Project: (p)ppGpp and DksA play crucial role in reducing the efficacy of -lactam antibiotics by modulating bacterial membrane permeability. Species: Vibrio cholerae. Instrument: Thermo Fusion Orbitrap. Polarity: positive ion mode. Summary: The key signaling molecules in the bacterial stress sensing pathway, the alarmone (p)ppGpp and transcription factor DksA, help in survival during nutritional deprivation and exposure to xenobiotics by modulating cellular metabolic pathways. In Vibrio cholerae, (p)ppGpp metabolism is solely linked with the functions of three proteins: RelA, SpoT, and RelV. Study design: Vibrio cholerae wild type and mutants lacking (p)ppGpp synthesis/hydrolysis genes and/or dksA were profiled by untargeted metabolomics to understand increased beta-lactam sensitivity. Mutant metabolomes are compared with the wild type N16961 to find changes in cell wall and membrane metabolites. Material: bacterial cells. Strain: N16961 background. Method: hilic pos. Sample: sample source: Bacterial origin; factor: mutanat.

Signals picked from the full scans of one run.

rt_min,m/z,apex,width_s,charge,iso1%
3.38,200.1646,1.4e4,14,-,-
3.38,864.5278,1.0e4,26,-,-
3.38,430.2437,1.0e4,50,-,-
3.38,862.5307,9.7e3,18,-,-
3.38,885.4569,9.2e3,25,-,-
3.38,906.3866,8.8e3,21,-,-
3.38,115.0754,8.6e3,76,-,-
3.38,820.6719,8.3e3,32,-,-
3.38,929.3131,6.5e3,23,-,-
3.38,865.5638,5.3e3,23,-,-
3.38,323.2986,5.0e3,19,-,-
3.38,142.0349,4.7e3,11,-,-
3.41,410.6232,2.6e4,32,-,-
3.41,318.7195,2.3e4,32,-,-
3.41,162.0761,2.3e4,12,-,-
3.41,396.6465,2.1e4,30,-,-
3.41,365.0025,1.1e4,23,-,-
3.41,803.7367,8.2e3,21,-,-
3.41,511.5748,7.5e3,32,-,-
3.41,445.9513,7.2e3,21,-,-
3.41,302.7455,6.9e3,18,-,-
3.41,616.4469,6.6e3,21,-,-
3.41,883.4597,5.9e3,21,-,-
3.41,662.7301,5.6e3,19,-,-
3.41,144.0655,5.6e3,11,-,-
3.41,694.3739,5.3e3,26,-,-
3.41,910.3811,4.8e3,21,-,-
3.44,754.9252,8.8e3,30,-,-
3.44,901.4312,8.0e3,26,-,-
3.44,189.8899,6.1e3,21,-,-
3.44,293.1749,6.0e3,53,-,-
3.44,600.4720,5.0e3,11,-,-
3.44,298.0968,5.0e3,34,-,-
3.47,418.9323,1.5e4,23,-,-
3.47,819.7108,1.2e4,30,-,-
3.47,775.8550,1.1e4,30,-,-
3.47,882.4991,9.8e3,26,-,-
3.47,908.3837,9.4e3,21,-,-
3.47,558.4883,9.1e3,28,-,-
3.47,800.7785,9.0e3,28,-,-
3.47,420.9298,8.4e3,19,-,-
3.47,84.0809,6.0e3,18,-,-
3.47,528.5377,5.8e3,30,-,-
3.47,792.7899,5.6e3,23,-,-
3.47,306.2639,5.3e3,25,-,-
3.47,931.3107,4.8e3,18,-,-
3.47,645.4629,4.6e3,18,-,-
3.50,224.0777,2.4e4,19,-,-
3.50,363.7096,1.8e4,35,-,-
3.50,817.7139,1.6e4,28,-,-
3.50,262.0336,1.6e4,19,-,-
3.50,544.5116,1.2e4,30,-,-
3.50,305.0283,1.2e4,21,-,-
3.50,794.7872,1.1e4,32,-,-
3.50,845.5954,1.1e4,26,-,-
3.50,822.6693,1.0e4,32,-,-
3.50,620.4413,1.0e4,23,-,-
3.50,889.4516,9.2e3,21,-,-
3.50,308.0411,8.5e3,21,-,-
3.50,821.7081,8.3e3,30,-,-
3.50,618.4442,8.2e3,25,-,-
3.50,847.5927,7.6e3,23,-,-
3.50,884.4960,7.1e3,25,-,-
3.50,419.6711,7.0e3,35,-,-
3.50,826.6636,6.6e3,25,-,-
3.50,922.3601,6.2e3,19,-,-
3.50,532.8360,6.0e3,14,-,-
3.50,526.5404,5.8e3,23,-,-
3.50,834.6487,5.6e3,18,-,-
3.50,284.8054,5.5e3,16,-,-
3.50,273.8031,5.3e3,30,-,-
3.50,267.1719,5.2e3,19,-,-
3.50,376.6780,4.9e3,21,-,-
3.50,540.5171,4.8e3,12,-,-
3.50,175.0016,4.7e3,18,-,-
3.53,158.1539,6.0e4,12,1,13
3.53,201.4185,3.4e4,7,-,-
3.53,202.9460,3.4e4,9,-,-
3.53,408.6258,1.4e4,28,-,-
3.53,203.0811,1.3e4,18,-,-
3.53,815.7162,1.2e4,21,-,-
3.53,528.8415,1.1e4,18,-,-
3.53,843.5983,1.0e4,28,-,-
3.53,841.6013,9.7e3,26,-,-
3.53,903.4283,9.7e3,26,-,-
3.53,537.1670,9.1e3,28,-,-
3.53,924.3574,8.8e3,14,-,-
3.53,285.0829,8.7e3,21,-,-
3.53,777.8519,8.7e3,34,-,-
3.53,863.5671,8.6e3,25,-,-
3.53,423.6655,8.5e3,23,-,-
3.53,604.7715,8.3e3,14,-,-
3.53,927.3163,7.8e3,23,-,-
3.53,324.7113,7.7e3,26,-,-
3.53,123.1168,7.5e3,9,-,-
3.53,678.7038,7.0e3,18,-,-
3.53,844.6349,6.8e3,28,-,-
3.53,474.5738,6.6e3,25,-,-
3.53,676.7061,6.5e3,12,-,-
3.53,85.0649,6.3e3,7,-,-
3.53,779.8491,6.3e3,23,-,-
3.53,869.4827,6.2e3,7,-,-
3.53,390.1619,5.6e3,9,-,-
3.53,146.0812,5.4e3,35,-,-
3.53,913.3388,5.2e3,14,-,-
3.53,169.0374,5.0e3,19,-,-
3.53,850.5507,4.9e3,18,-,-
3.53,116.0707,4.6e3,21,-,-
3.56,102.0914,6.0e4,23,-,-
3.56,202.2064,3.3e4,12,-,-
3.56,202.1435,3.2e4,12,-,-
3.56,394.6492,2.8e4,30,-,-
3.56,202.1520,2.2e4,9,-,-
3.56,486.5530,2.0e4,32,-,-
3.56,484.5557,1.9e4,34,-,-
3.56,202.0106,1.9e4,7,-,-
3.56,414.6179,1.6e4,26,-,-
3.56,267.0723,1.5e4,21,-,-
3.56,344.9998,1.5e4,23,-,-
3.56,296.2099,1.4e4,11,-,-
3.56,575.1246,1.4e4,16,-,-
3.56,840.6402,1.3e4,26,-,-
3.56,838.6429,1.3e4,30,-,-
3.56,542.5143,1.3e4,28,-,-
3.56,866.5251,1.0e4,30,-,-
3.56,824.6665,8.4e3,32,-,-
3.56,513.5722,7.5e3,30,-,-
3.56,116.0165,7.3e3,189,-,-
3.56,905.4255,7.2e3,21,-,-
3.56,899.4343,6.8e3,21,-,-
3.56,976.1269,6.7e3,19,-,-
3.56,512.8676,6.6e3,19,-,-
3.56,569.5334,6.2e3,23,-,-
3.56,138.0428,6.2e3,18,-,-
3.56,349.7331,5.8e3,25,-,-
3.56,81.0449,5.8e3,37,-,-
3.56,548.5064,5.7e3,26,-,-
3.56,407.9955,5.7e3,21,-,-
3.56,530.5350,5.6e3,23,-,-
3.56,926.3553,5.4e3,21,-,-
3.56,125.1074,5.3e3,14,-,-
3.56,329.1724,5.1e3,34,-,-
3.56,270.0850,4.9e3,18,-,-
3.56,262.1801,4.8e3,50,-,-
3.56,771.8608,4.7e3,16,-,-
3.56,263.2491,4.7e3,16,-,-
3.56,805.7341,4.7e3,14,-,-
3.56,394.3468,4.6e3,34,-,-
3.58,291.0699,5.1e4,23,1,13
3.58,380.9764,2.6e4,23,-,-
3.58,470.5791,2.4e4,32,-,-
3.58,412.6205,2.3e4,34,-,-
3.58,347.7357,1.3e4,32,-,-
3.58,530.8388,1.3e4,19,-,-
3.58,880.5020,1.1e4,26,-,-
3.58,801.7393,1.1e4,18,-,-
3.58,546.5090,1.0e4,28,-,-
3.58,514.8650,9.9e3,18,-,-
3.58,435.6449,7.8e3,34,-,-
3.58,868.5223,7.5e3,19,-,-
3.58,221.1383,6.5e3,12,-,-
3.58,588.7974,6.3e3,14,-,-
3.58,490.5478,6.2e3,25,-,-
3.58,94.9297,6.1e3,21,-,-
3.58,664.7271,6.0e3,9,-,-
3.58,948.2446,5.5e3,16,-,-
3.61,382.9738,1.1e4,21,-,-
3.61,327.1411,1.1e4,25,-,-
3.61,304.7426,7.3e3,34,-,-
3.61,813.7195,7.0e3,19,-,-
3.61,456.6025,6.7e3,30,-,-
3.64,231.1703,6.5e3,7,-,-
3.64,454.9090,5.0e3,19,-,-
3.67,138.0663,5.4e4,262,-,-
3.67,385.3425,3.6e4,12,1,30
3.67,458.0934,3.4e4,9,-,-
3.67,420.1375,2.2e4,9,-,-
3.67,187.1441,9.5e3,9,-,-
3.67,398.1434,5.6e3,23,-,-
3.67,226.1590,4.8e3,32,-,-
3.67,134.0635,4.7e3,39,-,-
3.70,263.1000,8.2e3,18,-,-
3.73,210.1098,4.2e4,23,-,-
3.73,153.0407,1.7e4,25,-,-
3.73,82.0527,1.6e4,214,-,-
3.73,440.8268,8.3e3,21,-,-
3.73,135.0302,7.8e3,23,-,-
3.73,621.6288,7.5e3,21,-,-
3.73,564.8572,7.2e3,20,-,-
3.73,285.9740,6.2e3,18,-,-
3.73,328.9200,5.4e3,16,-,-
3.73,182.0318,4.9e3,26,-,-
3.73,770.6810,4.8e3,18,-,-
3.73,341.8726,4.7e3,18,-,-
3.76,181.0469,1.8e4,21,-,-
3.76,257.9427,1.5e4,25,-,-
3.76,197.1145,9.1e3,25,-,-
3.76,363.0441,8.3e3,20,-,-
3.76,624.8129,7.3e3,18,-,-
3.76,152.0796,6.7e3,21,-,-
